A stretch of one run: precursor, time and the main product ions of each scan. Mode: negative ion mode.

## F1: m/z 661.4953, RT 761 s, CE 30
531.204(100)
497.593(95)
72.652(94)

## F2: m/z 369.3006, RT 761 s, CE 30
351.295(100)
66.438(79)
175.646(76)
266.718(74)
70.206(72)

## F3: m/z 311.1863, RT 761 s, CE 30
223.207(100)

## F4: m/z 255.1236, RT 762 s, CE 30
255.124(100)
157.119(65)

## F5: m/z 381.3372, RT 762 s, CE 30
381.341(100)
117.505(19)
67.860(17)
156.571(16)
68.457(16)
236.325(15)
367.505(14)
125.072(14)
61.785(14)

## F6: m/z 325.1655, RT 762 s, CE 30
325.166(100)
141.066(75)

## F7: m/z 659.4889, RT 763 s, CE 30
645.025(100)
83.508(84)
102.358(81)
104.777(79)
85.836(77)
106.121(75)
230.190(74)
104.786(69)

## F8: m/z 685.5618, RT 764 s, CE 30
338.292(100)
75.985(97)
383.856(92)
74.073(88)
77.043(82)
208.778(82)
105.111(79)
152.116(79)
115.932(79)

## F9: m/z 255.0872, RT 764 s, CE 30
59.003(100)

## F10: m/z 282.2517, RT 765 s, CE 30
282.252(100)
108.804(8)
266.821(8)
50.308(7)
245.979(7)
154.272(7)
83.330(7)
111.573(7)

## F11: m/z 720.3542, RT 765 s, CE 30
427.355(100)
482.303(97)
80.039(94)
82.983(87)
77.927(80)

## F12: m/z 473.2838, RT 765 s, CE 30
473.282(100)
59.014(33)
107.914(6)
333.393(6)
64.014(6)
176.831(6)
85.102(6)
170.824(5)

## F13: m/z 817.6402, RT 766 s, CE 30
281.248(100)
295.264(59)
744.553(51)
267.233(49)
269.248(36)
255.233(35)
241.218(21)
627.555(10)
689.572(8)
475.723(7)

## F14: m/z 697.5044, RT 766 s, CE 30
81.663(100)
296.528(86)
253.218(86)
77.893(81)
137.409(79)
109.603(73)
138.395(73)
109.250(69)

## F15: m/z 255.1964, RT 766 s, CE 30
255.233(100)
255.197(12)
255.260(2)
255.123(1)
255.162(1)
255.090(1)

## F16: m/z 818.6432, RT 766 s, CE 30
281.249(100)
295.264(73)
267.233(58)
269.249(52)
744.555(51)
255.233(42)
241.217(25)
745.557(11)
282.254(7)
296.268(6)

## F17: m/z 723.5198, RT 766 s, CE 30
275.203(100)
276.207(64)
240.981(49)

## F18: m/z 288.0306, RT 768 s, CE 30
59.014(100)
227.973(16)
203.973(10)
185.964(4)
228.980(4)

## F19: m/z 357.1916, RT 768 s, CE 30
59.014(100)
87.009(64)
357.189(52)
148.752(26)
112.789(25)
59.228(21)

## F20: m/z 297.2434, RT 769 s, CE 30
297.243(100)
297.281(14)
297.203(8)
297.173(5)

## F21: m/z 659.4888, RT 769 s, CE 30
86.779(100)
231.176(100)
612.415(91)
74.032(90)

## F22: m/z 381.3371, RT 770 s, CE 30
381.338(100)
301.797(21)
82.091(16)
52.910(15)
71.915(14)
157.117(13)

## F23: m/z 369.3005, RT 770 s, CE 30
59.014(100)
105.799(96)
156.518(94)
52.365(93)
67.556(86)
69.987(82)
151.763(82)
175.262(75)

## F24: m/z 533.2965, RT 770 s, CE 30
59.014(100)
112.985(53)
97.066(51)
353.349(49)
396.173(48)

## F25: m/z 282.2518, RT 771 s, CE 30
282.252(100)
55.831(8)
150.612(7)
83.978(7)

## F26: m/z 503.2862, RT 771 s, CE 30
59.014(100)
107.574(35)
109.274(35)
87.667(35)
209.326(34)

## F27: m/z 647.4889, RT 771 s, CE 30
631.272(100)
563.198(79)
132.004(57)
148.941(57)

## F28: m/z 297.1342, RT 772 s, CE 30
297.243(100)
297.279(9)
297.202(5)
297.176(5)

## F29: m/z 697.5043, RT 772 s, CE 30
586.333(100)
75.672(99)
354.371(94)
320.568(92)
131.183(89)
178.395(86)

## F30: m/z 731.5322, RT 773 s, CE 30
280.236(100)
281.239(66)
279.233(55)
270.251(37)
269.250(31)
731.534(24)
282.244(20)
271.255(17)
103.040(13)

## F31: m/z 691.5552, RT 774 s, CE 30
241.217(100)
242.221(66)
269.249(64)
270.252(48)
140.012(5)
241.185(3)
196.039(3)
467.296(3)
242.252(2)
438.260(2)

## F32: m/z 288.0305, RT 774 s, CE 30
59.014(100)
227.973(15)
203.973(10)
185.964(6)
228.982(3)
117.015(2)
59.054(2)
64.007(2)
224.127(2)

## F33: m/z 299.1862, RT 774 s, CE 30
299.189(100)
59.014(61)
110.976(32)
101.061(31)
77.036(30)
218.778(29)

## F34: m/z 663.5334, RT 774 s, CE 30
113.061(100)
91.441(92)
119.524(84)
192.976(82)
178.785(78)
78.616(76)

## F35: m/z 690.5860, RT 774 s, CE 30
241.217(100)
269.249(66)
242.221(7)
270.251(6)
466.293(4)
140.012(4)
196.038(3)
438.262(2)
448.283(1)
255.232(1)

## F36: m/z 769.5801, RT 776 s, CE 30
141.017(100)
105.506(11)
704.529(10)
122.215(10)
433.665(10)
295.411(10)

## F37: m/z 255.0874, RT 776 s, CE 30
65.048(100)

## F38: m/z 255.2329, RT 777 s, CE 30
255.232(100)
255.197(12)
255.260(2)
255.163(1)
255.124(1)

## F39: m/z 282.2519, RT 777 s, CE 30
282.252(100)
71.895(7)
237.160(6)
261.843(6)
68.994(6)

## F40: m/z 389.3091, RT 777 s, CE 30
59.014(100)
370.375(6)
191.199(6)
194.824(5)

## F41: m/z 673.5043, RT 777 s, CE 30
208.729(100)
317.652(91)
85.355(89)
103.298(87)
171.888(83)
604.196(83)
135.275(74)

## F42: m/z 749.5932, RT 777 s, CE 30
121.029(100)
303.233(20)
304.237(17)
168.044(6)
421.201(6)

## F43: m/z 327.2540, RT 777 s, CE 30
327.257(100)
59.014(52)
79.999(15)
56.973(15)

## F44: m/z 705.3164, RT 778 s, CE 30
645.298(100)
561.198(81)
75.009(60)
227.203(48)
458.525(35)
434.274(34)
390.197(33)
111.965(32)

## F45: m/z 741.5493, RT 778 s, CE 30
277.217(100)
278.221(77)
283.265(31)
112.986(26)
284.269(22)
281.247(16)
140.012(8)
279.231(7)
481.313(6)
280.237(5)

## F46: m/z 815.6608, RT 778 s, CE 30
282.250(100)
281.248(94)
295.264(55)
296.270(32)
143.072(27)
319.657(22)
212.907(21)

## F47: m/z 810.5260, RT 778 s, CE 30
279.233(100)
269.248(27)
728.525(14)
303.235(6)
280.237(5)
283.264(4)
196.039(4)
134.935(3)
385.695(3)
769.096(3)

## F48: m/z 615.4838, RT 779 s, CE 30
272.137(100)
256.351(100)
65.904(98)
119.497(96)
107.732(95)
101.712(93)

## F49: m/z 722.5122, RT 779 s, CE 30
275.201(100)
425.505(15)
179.108(14)
307.943(14)
220.041(14)
429.468(14)
385.146(13)
411.221(13)
132.097(13)
395.705(13)

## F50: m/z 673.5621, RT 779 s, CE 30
585.095(100)
213.187(93)
87.262(83)

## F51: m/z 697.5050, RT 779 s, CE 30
332.251(100)
169.033(94)
262.042(86)
543.723(85)
462.931(83)
388.009(81)

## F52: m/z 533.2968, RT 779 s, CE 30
59.014(100)
462.330(49)
319.219(48)
181.091(41)
379.411(39)
383.975(37)

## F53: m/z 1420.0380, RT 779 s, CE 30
279.234(100)
241.220(73)
319.842(63)
651.009(56)
223.268(54)

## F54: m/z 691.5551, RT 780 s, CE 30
241.217(100)
242.221(71)
269.249(66)
270.252(54)
140.012(5)
439.264(4)
196.038(4)
270.286(4)
467.300(3)
438.268(3)

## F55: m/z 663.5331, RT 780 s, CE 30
447.354(100)
372.171(95)
100.042(94)
570.720(93)
236.109(92)
212.263(92)
256.773(91)
353.349(88)
367.895(87)
285.241(86)

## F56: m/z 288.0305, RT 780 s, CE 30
59.014(100)
227.973(16)
203.973(11)
228.981(6)
185.964(5)
175.889(3)
165.153(2)

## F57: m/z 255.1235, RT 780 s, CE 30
255.124(100)
83.051(51)

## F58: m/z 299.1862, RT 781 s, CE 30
59.014(100)
87.009(83)
188.799(44)
83.963(43)
50.028(38)

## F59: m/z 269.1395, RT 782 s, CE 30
269.250(100)
269.213(83)
269.176(30)
269.106(14)

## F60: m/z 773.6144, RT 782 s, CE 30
281.250(100)
282.254(60)
168.006(45)
145.051(44)
269.248(33)
296.269(31)
214.772(27)
208.778(27)
284.268(26)
110.082(26)

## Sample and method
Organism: Caenorhabditis elegans
Acquired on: Thermo Orbitrap ID-X Tribrid
This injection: medium: NGM plates with OP50, 51 mM NaCl; method: negative mode lipidomics, C18; genotype: wild type; time: day 1 adult; material: whole worms (day 1 adults); sample source: C.Elegans tissue
Dataset: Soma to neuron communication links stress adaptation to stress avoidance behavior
